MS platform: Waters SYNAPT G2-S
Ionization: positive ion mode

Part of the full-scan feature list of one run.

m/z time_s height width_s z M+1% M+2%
530.201 256 3.2e3 26 1 45 -
507.246 256 3.0e3 26 - - -
721.149 256 2.5e3 76 - - -
514.227 256 2.3e3 22 - - -
785.215 256 2.1e3 47 - - -
755.122 256 2.0e3 136 - - -
586.319 256 2.0e3 26 - - -
803.225 256 1.9e3 51 - - -
588.339 256 1.4e3 33 - - -
688.198 256 1.2e3 59 - - -
451.135 256 1.1e3 35 - - -
485.259 261 3.5e3 51 - - -
125.071 261 3.2e3 47 - - -
280.096 261 2.0e3 263 - - -
579.234 261 1.5e3 51 - - -
514.532 261 1.5e3 324 - - -
653.170 261 1.0e3 42 - - -
254.117 264 3.2e3 30 - - -
548.277 264 1.5e3 68 - - -
552.274 269 2.8e3 52 - - -
570.339 269 2.0e3 34 - - -
503.258 269 1.7e3 25 - - -
442.349 269 1.3e3 38 - - -
302.195 273 6.1e3 42 - - -
159.028 273 6.1e3 26 - - -
212.957 273 3.7e3 25 - - -
634.193 273 2.6e3 64 - - -
413.264 273 2.1e3 42 - - -
137.077 273 1.2e3 16 - - -
116.107 273 1.0e3 21 - - -
652.334 277 4.2e3 21 1 44 -
209.132 277 3.3e3 42 - - -
537.244 277 2.3e3 73 - - -
181.010 277 2.3e3 21 - - -
518.232 277 2.0e3 25 - - -
502.257 277 2.0e3 144 - - -
235.013 277 1.9e3 21 - - -
483.278 277 1.5e3 98 - - -
735.148 277 1.5e3 26 - - -
183.115 277 1.4e3 17 - - -
636.189 277 1.4e3 38 - - -
599.150 277 1.3e3 71 - - -
651.170 277 1.2e3 21 - - -
120.019 282 4.3e3 21 - - -
547.184 282 3.5e3 33 - - -
274.201 282 2.0e3 21 - - -
196.983 282 1.9e3 25 - - -
409.281 282 1.5e3 55 - - -
586.271 282 1.4e3 51 - - -
234.939 282 1.3e3 21 - - -
137.302 282 1.1e3 21 - - -
753.119 282 9.7e2 29 - - -
381.250 285 3.1e3 63 - - -
531.209 285 2.2e3 37 - - -
356.264 285 8.7e2 29 - - -
504.304 290 2.0e3 29 - - -
209.172 290 9.5e2 34 - - -
578.201 290 8.2e2 29 - - -
213.123 294 2.1e3 38 - - -
375.213 294 1.0e3 37 - - -
291.049 299 2.7e3 16 - - -
175.001 299 2.1e3 16 - - -
687.190 299 1.5e3 24 - - -
509.358 299 1.0e3 38 - - -
631.111 302 5.9e3 131 - - -
706.130 302 5.7e3 127 - - -
722.506 302 1.6e3 143 - - -
458.470 302 1.5e3 299 - - -
217.105 302 1.3e3 16 - - -
526.318 302 1.3e3 26 - - -
530.302 302 1.2e3 38 - - -
550.153 302 1.2e3 26 - - -
342.227 302 1.1e3 16 - - -
240.268 302 1.1e3 50 - - -
349.182 302 1.0e3 80 - - -
336.070 306 1.5e3 21 - - -
261.130 306 1.3e3 42 - - -
457.270 306 1.3e3 21 - - -
134.117 306 7.5e2 21 - - -
332.242 311 5.7e3 17 - - -
657.072 311 1.3e3 24 - - -
301.284 311 1.2e3 45 - - -
231.250 311 9.8e2 26 - - -
207.112 315 4.7e3 17 - - -
563.262 315 3.9e3 34 - - -
165.102 315 3.5e3 26 - - -
663.450 315 3.2e3 71 1 39 -
166.072 315 3.2e3 22 - - -
201.112 315 2.6e3 24 - - -
688.197 315 2.3e3 84 - - -
578.287 315 1.6e3 29 - - -
248.149 315 1.1e3 17 - - -
353.246 320 3.7e3 22 - - -
195.113 320 3.0e3 33 - - -
415.100 320 2.7e3 26 - - -
743.208 320 2.4e3 33 - - -
371.255 320 1.5e3 33 - - -
711.184 320 1.4e3 47 - - -
743.225 323 6.1e3 24 1 51 -
481.183 323 6.0e3 21 1 34 -
533.106 323 5.8e3 17 - - -
725.216 323 5.7e3 21 1 44 -
575.261 323 5.6e3 24 1 45 -
467.168 323 5.6e3 21 - - -
525.209 323 4.8e3 21 1 35 -
319.153 323 4.8e3 24 - - -
665.182 323 4.7e3 24 - - -
631.138 323 4.5e3 24 - - -
841.279 323 4.2e3 29 1 48 -
593.271 323 4.1e3 24 - - -
551.184 323 4.0e3 24 - - -
723.277 323 3.9e3 24 1 63 -
163.039 323 3.9e3 24 - - -
517.213 323 3.8e3 21 - - -
713.216 323 3.6e3 21 - - -
648.117 323 3.4e3 24 - - -
679.126 323 3.2e3 24 - - -
109.101 323 3.0e3 24 - - -
835.180 323 2.8e3 21 - - -
818.225 323 2.6e3 21 - - -
783.188 323 2.5e3 17 - - -
717.252 323 2.4e3 29 - - -
799.334 323 2.4e3 21 - - -
807.293 323 2.3e3 17 - - -
823.177 323 2.3e3 26 - - -
811.268 323 2.3e3 34 - - -
341.065 323 2.1e3 17 - - -
840.393 323 2.1e3 29 - - -
495.161 323 1.7e3 76 - - -
443.133 323 1.4e3 21 - - -
631.224 323 1.2e3 24 - - -
767.300 328 5.8e3 24 1 40 -
155.081 328 5.5e3 16 - - -
567.160 328 5.1e3 21 1 36 -
666.381 328 3.7e3 24 - - -
631.343 328 2.8e3 21 - - -
825.140 328 2.7e3 21 - - -
755.302 328 2.6e3 17 - - -
687.313 328 2.5e3 67 - - -
747.259 328 2.5e3 17 - - -
137.070 328 2.3e3 12 - - -
785.211 328 2.3e3 33 - - -
333.169 328 2.0e3 17 - - -
125.071 328 1.7e3 62 - - -
517.168 328 1.6e3 59 - - -
109.076 328 1.5e3 42 - - -
607.285 328 1.3e3 38 - - -
226.144 328 1.0e3 54 - - -
786.596 332 4.9e3 29 1 42 -
296.293 332 3.2e3 62 - - -
810.594 332 3.0e3 29 - - -
834.595 332 2.2e3 12 - - -
341.017 332 1.8e3 76 - - -
281.102 332 1.6e3 43 - - -
327.200 332 1.4e3 38 - - -
416.298 332 1.3e3 21 - - -
221.083 332 1.3e3 62 - - -
326.377 332 1.2e3 218 - - -
183.114 332 8.2e2 37 - - -
230.248 336 5.3e3 123 - - -
796.521 336 4.8e3 21 - - -
688.341 336 4.7e3 16 - - -
355.069 336 4.6e3 76 1 30 20
385.272 336 4.5e3 43 - - -
780.552 336 3.5e3 29 - - -
258.170 336 3.0e3 26 - - -
820.523 336 2.6e3 12 - - -
343.295 336 2.0e3 88 - - -
203.150 336 2.0e3 67 - - -
330.226 336 1.6e3 71 - - -
580.302 336 1.6e3 71 - - -
371.325 336 1.5e3 76 - - -
100.076 336 1.5e3 79 - - -
308.184 336 1.3e3 71 - - -
673.044 336 1.3e3 46 - - -
503.105 336 1.3e3 88 - - -
349.182 336 1.2e3 109 - - -
301.284 336 1.2e3 76 - - -
399.355 336 1.2e3 21 - - -
534.184 336 1.0e3 92 - - -
415.035 336 9.7e2 50 - - -
552.270 340 6.0e3 21 - - -
642.358 340 6.0e3 22 1 31 -
644.373 340 5.7e3 29 - - -
208.169 340 5.7e3 279 1 16 -
592.260 340 3.9e3 16 - - -
452.101 340 2.9e3 55 - - -
324.325 340 2.2e3 66 - - -
311.235 340 1.5e3 26 - - -
497.234 340 1.1e3 113 - - -
441.297 340 1.1e3 43 - - -
508.301 344 5.5e3 17 - - -
374.251 344 4.8e3 17 - - -
528.269 344 4.2e3 17 - - -
564.265 344 3.5e3 52 - - -
106.050 344 3.3e3 21 - - -
640.344 344 3.3e3 12 - - -
784.569 344 2.1e3 12 - - -
187.146 344 1.2e3 22 - - -
282.051 344 8.6e2 21 - - -
